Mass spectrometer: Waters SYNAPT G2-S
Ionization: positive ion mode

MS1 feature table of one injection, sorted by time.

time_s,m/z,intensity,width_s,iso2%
621,832.206,8.2e2,3,-
621,384.249,8.1e2,4,-
621,514.512,5.9e2,12,-
621,295.122,4.7e2,3,-
621,429.057,5.5e2,6,-
621,265.040,4.6e2,6,-
621,257.191,4.3e2,7,-
622,759.190,8.0e2,2,-
622,441.074,5.2e2,6,-
622,313.029,3.9e2,10,-
622,410.054,4.4e2,2,-
622,284.320,3.7e2,7,-
622,107.015,3.6e2,7,-
623,93.000,8.5e2,17,-
623,834.203,8.5e2,6,-
623,113.004,8.2e2,10,-
623,361.081,5.9e2,5,-
623,451.059,5.2e2,5,-
623,486.483,4.4e2,9,-
623,102.967,4.2e2,5,-
623,219.081,4.1e2,5,-
623,429.064,5.9e2,5,-
627,832.202,8.7e2,4,-
627,364.791,4.1e2,8,-
627,269.108,8.1e2,4,-
629,834.195,4.9e2,9,-
630,133.029,7.9e2,1,-
630,252.020,4.5e2,2,-
630,237.049,3.8e2,2,-
630,265.040,4.3e2,3,-
630,257.191,4.1e2,1,-
631,158.009,6.2e2,18,-
631,284.321,4.6e2,2,-
631,610.160,4.4e2,1,-
631,982.229,3.6e2,2,-
632,276.278,4.3e2,5,-
632,833.198,6.5e2,2,-
632,237.053,5.5e2,1,-
632,321.234,3.9e2,3,-
633,686.175,6.4e2,1,-
